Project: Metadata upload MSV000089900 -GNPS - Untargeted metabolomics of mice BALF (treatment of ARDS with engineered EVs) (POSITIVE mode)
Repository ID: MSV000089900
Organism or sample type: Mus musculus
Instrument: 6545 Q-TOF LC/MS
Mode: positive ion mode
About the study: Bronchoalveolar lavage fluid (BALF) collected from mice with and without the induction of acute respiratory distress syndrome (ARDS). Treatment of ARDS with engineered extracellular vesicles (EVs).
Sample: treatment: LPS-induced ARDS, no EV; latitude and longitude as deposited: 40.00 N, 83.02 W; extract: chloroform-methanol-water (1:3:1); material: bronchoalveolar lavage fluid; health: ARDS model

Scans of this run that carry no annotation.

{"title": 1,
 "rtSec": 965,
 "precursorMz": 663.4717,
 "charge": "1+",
 "moz": [57.0692, 133.0856, 358.2127, 383.1405, 393.2978, 439.2029, 440.2029, 462.7375, 478.3320, 495.1071, 495.2666, 496.2743, 497.3831, 551.3296, 552.3359, 607.3928, 608.3958],
 "rel_int": [159, 113, 85, 48, 116, 306, 70, 52, 68, 34, 650, 131, 87, 1000, 171, 933, 32]}

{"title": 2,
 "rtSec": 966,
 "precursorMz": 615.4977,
 "moz": [293.2070, 337.2000, 518.3217, 559.3417, 600.3064, 613.3414, 615.4972],
 "rel_int": [18, 10, 13, 15, 29, 5, 1000]}

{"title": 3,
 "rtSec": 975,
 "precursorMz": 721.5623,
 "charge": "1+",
 "moz": [184.0741, 185.0767, 210.1136, 269.2100, 447.4351, 721.5563],
 "rel_int": [1000, 179, 42, 67, 39, 127]}

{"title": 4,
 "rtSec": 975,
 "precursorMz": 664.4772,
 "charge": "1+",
 "moz": [57.0671, 73.0661, 81.0321, 133.0842, 146.9809, 269.1336, 269.2102, 313.8622, 319.1962, 373.1706, 397.2684, 440.2081, 458.2491, 495.2644, 496.2712, 497.2807, 497.3836, 498.3871, 499.3918, 506.3506, 519.3582, 551.3286, 552.2141, 552.3328, 553.3403, 607.3947, 608.3971, 664.4835],
 "rel_int": [29, 42, 26, 75, 21, 22, 29, 23, 32, 32, 25, 23, 22, 118, 287, 47, 25, 51, 28, 40, 29, 124, 23, 382, 34, 64, 280, 1000]}

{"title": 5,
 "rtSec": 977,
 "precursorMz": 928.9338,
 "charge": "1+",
 "moz": [69.0709, 150.0871, 268.3029, 273.8811, 447.4285, 448.3647, 448.4305, 453.4796, 475.4632, 476.4641, 477.4738, 503.4974, 504.4933, 539.2545, 756.5516, 758.0497, 778.8536],
 "rel_int": [39, 38, 44, 51, 50, 53, 77, 35, 970, 1000, 93, 69, 134, 33, 39, 38, 30]}

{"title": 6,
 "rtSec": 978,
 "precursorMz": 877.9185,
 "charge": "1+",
 "moz": [57.0697, 397.4181, 425.4482, 426.4486, 453.4797, 454.4800, 481.5100, 599.3287, 697.4797, 756.5444, 873.4920],
 "rel_int": [45, 32, 934, 127, 1000, 90, 42, 50, 31, 32, 38]}

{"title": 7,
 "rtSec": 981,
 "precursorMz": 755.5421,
 "moz": [146.9828, 186.8411, 573.4809, 669.4421, 696.4696, 706.0500, 746.0016, 755.5415],
 "rel_int": [13, 31, 21, 7, 8, 11, 11, 1000]}

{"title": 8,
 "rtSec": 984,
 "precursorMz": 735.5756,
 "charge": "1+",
 "moz": [184.0741, 185.0783, 735.5761],
 "rel_int": [1000, 158, 126]}

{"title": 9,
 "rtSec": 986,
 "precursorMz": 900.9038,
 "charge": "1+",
 "moz": [184.0778, 419.1809, 419.4005, 420.4018, 447.4290, 448.4333, 453.4776, 475.4603, 476.4645, 477.4768, 478.3241, 504.4949, 571.2737, 582.3649, 649.5220, 669.3190, 756.5585, 800.0596, 832.5815, 882.4839],
 "rel_int": [34, 35, 54, 41, 1000, 930, 48, 786, 651, 46, 32, 60, 62, 38, 36, 32, 36, 37, 36, 40]}

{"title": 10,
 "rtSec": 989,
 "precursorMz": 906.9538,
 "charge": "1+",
 "moz": [115.0541, 121.1001, 132.1012, 270.0198, 425.4475, 426.4520, 453.4785, 454.4830, 455.4781, 478.3332, 481.3141, 481.5104, 482.5140, 507.2639, 756.5407],
 "rel_int": [33, 44, 30, 46, 234, 234, 887, 1000, 47, 33, 60, 273, 248, 31, 32]}

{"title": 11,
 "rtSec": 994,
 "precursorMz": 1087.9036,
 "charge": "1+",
 "moz": [425.4481, 426.4539, 663.4830, 664.4892, 757.5574],
 "rel_int": [1000, 110, 340, 79, 34]}

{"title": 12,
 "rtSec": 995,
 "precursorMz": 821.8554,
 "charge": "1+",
 "moz": [57.0705, 146.9841, 397.4164, 398.4211, 425.4482, 426.4503, 478.3329, 571.4738, 695.4651, 697.4730, 754.5365],
 "rel_int": [40, 46, 862, 106, 1000, 157, 43, 70, 109, 52, 282]}

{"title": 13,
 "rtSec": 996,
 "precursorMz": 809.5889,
 "moz": [86.0963, 146.9801, 184.0739, 186.2197, 385.3668, 680.4085, 750.5225, 777.9523, 779.1828, 784.4468, 791.5027, 791.5708, 795.0270, 799.6379, 807.5487, 809.5880],
 "rel_int": [13, 12, 110, 10, 12, 11, 6, 14, 17, 7, 12, 6, 11, 8, 5, 1000]}

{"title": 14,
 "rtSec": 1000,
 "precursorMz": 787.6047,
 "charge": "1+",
 "moz": [86.0964, 87.0998, 146.9829, 184.0746, 185.0776, 478.3320, 729.5206, 756.5538, 787.6033],
 "rel_int": [46, 34, 35, 1000, 178, 36, 40, 38, 143]}

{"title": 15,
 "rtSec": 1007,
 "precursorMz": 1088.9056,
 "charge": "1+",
 "moz": [425.4485, 426.4507, 551.3269, 663.4805, 664.4843, 1082.7786],
 "rel_int": [1000, 639, 61, 205, 371, 50]}

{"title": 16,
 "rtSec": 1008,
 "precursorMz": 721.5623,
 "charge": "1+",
 "moz": [60.0800, 184.0735, 185.0768, 425.4540, 721.5561],
 "rel_int": [68, 1000, 206, 32, 97]}

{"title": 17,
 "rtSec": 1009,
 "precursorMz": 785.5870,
 "moz": [80.0827, 80.9744, 184.0730, 439.0523, 439.0791, 447.4276, 578.2476, 613.1619, 685.8663, 687.2101, 724.9774, 727.3721, 754.6147, 755.5351, 756.5500, 756.5859, 761.5953, 763.5380, 768.1097, 782.5624, 782.6513, 782.9902, 783.3016, 785.5889],
 "rel_int": [5, 39, 73, 31, 9, 6, 20, 22, 30, 12, 25, 9, 8, 7, 13, 21, 8, 8, 17, 11, 17, 10, 6, 1000]}

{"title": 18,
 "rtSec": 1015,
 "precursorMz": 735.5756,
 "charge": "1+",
 "moz": [184.0741, 185.0786, 735.5729],
 "rel_int": [1000, 136, 123]}

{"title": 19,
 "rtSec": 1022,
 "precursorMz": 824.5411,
 "moz": [303.7418, 400.3601, 400.3863, 697.4786, 756.5485, 792.4544, 792.5250, 822.5091, 824.5396],
 "rel_int": [6, 16, 6, 13, 53, 21, 12, 9, 1000]}

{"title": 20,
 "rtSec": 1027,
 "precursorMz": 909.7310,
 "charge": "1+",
 "moz": [133.1019, 149.0960, 171.1020, 189.1137, 425.4476, 426.4529, 485.2868],
 "rel_int": [431, 95, 78, 121, 1000, 76, 40]}

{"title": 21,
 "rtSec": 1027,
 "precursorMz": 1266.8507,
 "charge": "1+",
 "moz": [86.0966, 87.0967, 146.9822, 184.0763, 599.5021, 722.4871, 723.4933, 756.5463, 780.5529, 781.5560, 782.5666, 783.5745],
 "rel_int": [33, 30, 59, 35, 45, 39, 126, 38, 82, 170, 1000, 138]}

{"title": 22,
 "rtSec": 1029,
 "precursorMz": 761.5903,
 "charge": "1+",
 "moz": [184.0742, 185.0771, 186.0784, 761.5875],
 "rel_int": [1000, 206, 39, 102]}

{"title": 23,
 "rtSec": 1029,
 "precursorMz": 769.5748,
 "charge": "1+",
 "moz": [71.0496, 81.0690, 85.0634, 86.0981, 102.0674, 103.0736, 105.0670, 108.0802, 111.0785, 123.0789, 133.1008, 146.9840, 153.0921, 173.1321, 184.0727, 189.1126, 285.2914, 337.1994, 573.4841, 587.5012, 597.4946, 637.9574, 697.4766, 710.4974, 723.4876, 724.5042, 756.5443, 757.5577],
 "rel_int": [76, 37, 31, 53, 58, 32, 30, 54, 42, 43, 485, 115, 77, 44, 58, 155, 1000, 45, 44, 47, 56, 40, 49, 35, 82, 34, 63, 39]}

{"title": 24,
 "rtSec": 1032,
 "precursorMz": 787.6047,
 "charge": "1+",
 "moz": [86.0977, 184.0740, 185.0763, 787.6021],
 "rel_int": [39, 1000, 130, 104]}

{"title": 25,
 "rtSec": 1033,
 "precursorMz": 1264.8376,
 "moz": [135.1812, 184.0700, 544.4979, 721.4882, 758.5047, 780.5475, 780.6388, 780.6969, 781.5508, 782.4136, 926.2605, 1241.8431, 1242.1697, 1256.1517, 1264.8408],
 "rel_int": [12, 25, 16, 12, 9, 198, 14, 9, 64, 36, 59, 34, 9, 28, 1000]}

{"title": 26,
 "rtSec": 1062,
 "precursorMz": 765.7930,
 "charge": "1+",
 "moz": [86.0969, 184.0755, 369.3847, 370.3883, 397.4172, 478.3285, 479.3337, 625.5172, 637.4202],
 "rel_int": [33, 80, 890, 58, 1000, 109, 46, 52, 36]}

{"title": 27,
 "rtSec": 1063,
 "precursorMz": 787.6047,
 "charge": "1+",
 "moz": [86.0940, 184.0739, 185.0764, 419.4003, 787.6051],
 "rel_int": [37, 1000, 162, 54, 108]}

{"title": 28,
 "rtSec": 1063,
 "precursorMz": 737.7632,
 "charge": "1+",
 "moz": [158.1919, 184.0736, 185.0768, 186.0782, 369.3850],
 "rel_int": [37, 564, 205, 109, 1000]}

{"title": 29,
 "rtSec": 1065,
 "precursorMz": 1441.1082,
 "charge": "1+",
 "moz": [86.0978, 184.0743, 185.0756, 198.0886, 706.5400, 707.5406, 734.5660, 735.5733, 1441.1074],
 "rel_int": [53, 1000, 31, 77, 318, 287, 340, 335, 920]}

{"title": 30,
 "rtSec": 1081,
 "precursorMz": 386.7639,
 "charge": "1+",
 "moz": [57.0695, 69.0687, 86.0962, 124.9992, 163.0152, 293.1768, 295.1950, 296.1995],
 "rel_int": [39, 46, 114, 69, 61, 71, 1000, 147]}
